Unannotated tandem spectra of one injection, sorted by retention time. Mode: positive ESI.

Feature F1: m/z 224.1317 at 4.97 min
53.0396:3 58.0662:15 60.0818:8 77.0397:2 79.0553:23 91.0555:20 93.0713:62 95.0505:3 103.0557:3 105.0464:3 113.9654:8 119.0508:5 121.0666:23 141.9608:3 159.9712:5 165.0571:37 200.9748:3 224.1313:100

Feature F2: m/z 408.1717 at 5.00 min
69.0346:7 105.0351:100 107.0507:32 127.0409:7 231.0693:3 249.0796:4 267.0901:26

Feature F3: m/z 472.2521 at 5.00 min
108.0458:5 120.0825:5 123.0461:2 124.0775:13 138.0933:6 168.0681:7 180.1046:100 303.1749:19 346.1740:2 347.1651:29 391.0666:2 402.1165:3 404.4970:2 472.2504:9

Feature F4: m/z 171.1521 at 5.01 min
55.0554:18 69.0708:3 71.9302:3 72.0455:90 83.0868:27 89.0723:84 89.9412:7 107.0868:4 111.0460:3 111.0821:11 125.0981:8 130.9684:8 148.9794:11 171.1517:100

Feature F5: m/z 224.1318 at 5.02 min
53.0396:3 58.0662:19 60.0819:10 72.9382:2 79.0554:20 91.0556:19 93.0713:72 95.0506:4 103.0559:4 113.9653:9 119.0509:10 121.0666:24 141.9605:5 155.9772:4 159.9709:4 165.0571:37 200.9757:4 224.1313:100

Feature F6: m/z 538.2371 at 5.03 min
57.0345:6 69.0346:6 71.0502:60 83.0504:8 85.0296:65 91.0555:5 97.0299:16 105.0350:100 111.0455:7 123.0459:8 127.0406:8 129.0565:25 145.0517:8 147.0674:11 164.0937:5 231.0688:4 249.0791:12 267.0898:74

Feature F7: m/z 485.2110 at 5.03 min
107.8830:2 172.0895:9 196.8453:2 198.0688:3 199.0777:3 200.0847:2 216.0802:8 243.0909:100 244.0987:10 254.0544:2 257.1046:5 378.1584:77 379.1667:5 383.0999:3

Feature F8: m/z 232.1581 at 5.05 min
55.0553:6 57.0346:7 59.0502:4 67.0554:6 69.0710:8 79.0554:7 92.9226:4 95.0869:16 97.0663:100 99.0457:37 101.0612:12 109.1027:7 115.0772:5 123.0820:21 127.9295:4 137.0977:8 157.0882:7 215.1302:9

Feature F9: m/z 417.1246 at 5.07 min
104.0636:11 105.0711:24 107.0508:8 123.0455:10 131.0511:63 132.0590:69 133.0304:13 133.0667:11 160.0546:25 161.0258:9 161.0622:57 177.0571:12 191.0725:9 192.0808:54 207.0317:13 367.0866:100 399.1122:15 417.1233:21

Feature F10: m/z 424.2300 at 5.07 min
86.0976:59 95.0870:9 107.0505:37 130.0671:100 170.0627:7 188.0736:22 200.0729:11 205.0999:16 206.1006:7 222.0943:15 225.9296:7 234.0948:30 236.1095:48 248.1105:7 294.1162:76 311.1437:62 318.1858:23 424.2280:26

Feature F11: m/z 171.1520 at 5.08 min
55.0554:26 66.9748:3 69.0709:4 72.0455:100 83.0867:33 89.0723:82 89.9414:11 111.0822:14 125.0981:8 130.9684:9 148.9792:15 171.1516:98

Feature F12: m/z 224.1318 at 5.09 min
58.0662:14 60.0819:8 79.0554:24 91.0556:18 93.0713:69 95.0505:6 103.0558:2 105.0464:3 113.9653:7 119.0513:9 121.0666:24 141.9606:3 155.9770:5 159.9715:4 165.0570:37 177.9597:2 200.9751:2 224.1313:100

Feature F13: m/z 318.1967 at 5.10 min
55.0553:7 57.0345:7 59.0503:5 69.0711:4 73.0658:6 86.0977:8 95.0870:10 97.0663:37 99.0456:100 101.0613:10 111.0456:4 115.0774:17 123.0823:6 145.0514:4 157.0884:43 169.0882:6 188.0733:6 318.1950:16

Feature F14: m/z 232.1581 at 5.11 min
55.0553:4 57.0345:7 59.0503:6 67.0552:4 69.0710:6 73.0656:3 79.0553:9 95.0871:15 97.0663:100 99.0456:25 101.0613:13 109.1029:8 115.0772:4 123.0822:11 125.0615:5 137.0986:14 157.0878:4 215.1310:8

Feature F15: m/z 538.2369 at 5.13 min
57.0347:10 69.0346:17 71.0502:57 81.0348:6 83.0504:7 85.0297:71 91.0555:35 97.0299:52 99.0456:9 105.0350:100 111.0456:9 123.0457:19 127.0409:27 129.0566:14 145.0518:41 148.0060:11 231.0691:6 267.0900:60

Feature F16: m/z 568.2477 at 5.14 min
71.0502:18 83.0502:3 85.0297:19 91.0556:24 93.0713:8 97.0298:3 105.0351:18 109.0665:6 111.0457:3 119.0622:4 121.0666:100 123.0459:2 129.0564:5 137.0619:2 147.0673:2 219.1051:2 267.0901:9

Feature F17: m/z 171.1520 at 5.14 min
55.0553:22 69.0711:5 72.0455:100 83.0867:25 89.0722:93 89.9412:12 91.9809:3 93.0716:3 107.0869:5 109.9966:3 111.0821:15 115.0594:3 125.0977:8 130.9685:11 148.9791:16 171.1518:86

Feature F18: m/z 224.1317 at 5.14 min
58.0662:13 60.0819:11 72.9382:2 79.0554:21 91.0555:15 93.0713:62 95.0505:4 103.0557:2 105.0462:2 113.9655:7 119.0506:8 121.0666:20 141.9608:4 155.9768:3 159.9712:4 165.0572:36 177.9588:2 224.1313:100

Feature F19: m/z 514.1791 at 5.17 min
67.0550:2 76.9761:2 81.0711:3 109.1028:3 123.0459:47 126.0237:6 131.0867:3 135.0460:7 193.0524:50 200.0023:3 315.0907:100

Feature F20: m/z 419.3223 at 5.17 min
57.0709:62 71.0866:98 83.9165:6 85.1024:62 92.1214:7 95.0869:9 149.0256:100 287.9618:8 355.8144:9 415.8114:8

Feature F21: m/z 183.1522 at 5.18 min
56.9433:17 57.0709:15 72.0818:100 72.9381:18 74.9539:4 85.0660:4 90.9489:4 95.0870:7 97.9703:12 107.0871:5 113.9654:68 123.0823:12 123.1185:4 131.9763:18 137.0981:5 141.9608:10 156.1407:7 159.9713:10

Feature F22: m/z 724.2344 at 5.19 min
69.0345:8 79.0552:3 95.0505:3 97.0298:3 105.0350:100 107.0507:36 127.0409:7 229.0526:4 231.0683:3 249.0790:4 257.0484:5 267.0898:18

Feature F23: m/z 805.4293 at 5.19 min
120.0825:4 124.0777:12 136.0778:6 138.0934:9 164.0730:13 180.1045:100 258.1158:8 272.1319:42 285.1639:6 303.1745:33 330.1619:3 343.1702:47 344.1770:14 468.2564:9 591.3254:7 593.3434:7 668.3422:16 699.3831:6

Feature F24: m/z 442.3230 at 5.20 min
81.0710:13 93.0712:15 95.0869:17 121.1030:7 131.0871:9 135.1189:7 145.1031:9 157.1033:12 159.1189:10 197.1353:10 211.1505:11 272.1322:11 273.1353:15 317.2290:8 335.2416:19 353.2520:71 371.2629:100 389.2737:36

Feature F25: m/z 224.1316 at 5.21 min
53.0396:2 58.0662:14 60.0818:9 79.0554:24 91.0555:17 93.0713:69 95.0507:6 103.0557:2 105.0463:2 113.9654:6 119.0508:10 121.0665:22 141.9606:4 155.9771:3 159.9718:4 165.0571:33 200.9751:3 224.1313:100

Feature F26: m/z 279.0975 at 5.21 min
57.0709:4 79.0931:2 81.0709:2 92.0504:2 149.0255:61 173.0544:8 201.0491:30 205.0881:2 219.0602:44 279.0973:100

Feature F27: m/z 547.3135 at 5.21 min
79.0553:4 81.0711:8 93.0712:13 95.0870:17 105.0714:9 107.0506:11 107.0872:7 108.0128:5 109.1026:5 119.0873:7 126.0239:52 131.0874:5 133.1031:6 143.0874:5 145.1026:4 147.1190:7 387.2581:51 512.2749:100

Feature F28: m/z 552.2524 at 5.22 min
57.0346:7 69.0345:5 71.0502:51 79.0554:4 81.0346:4 83.0504:6 85.0296:62 97.0297:14 99.0454:4 105.0350:100 111.0457:9 123.0460:10 127.0408:6 129.0564:20 145.0515:8 147.0670:12 249.0803:6 267.0901:69

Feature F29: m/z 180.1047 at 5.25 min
120.0826:33 121.0903:21 162.0932:11 180.1044:100

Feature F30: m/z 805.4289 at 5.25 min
124.0776:15 136.0776:8 138.0931:8 164.0734:9 180.1045:100 211.1266:4 258.1149:5 271.1481:5 272.1319:39 285.1636:7 303.1745:34 343.1703:47 344.1780:18 468.2555:11 591.3270:9 593.3405:9 668.3436:17 699.3841:8

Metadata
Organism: Mus musculus
Acquired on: Q Exactive
Dataset: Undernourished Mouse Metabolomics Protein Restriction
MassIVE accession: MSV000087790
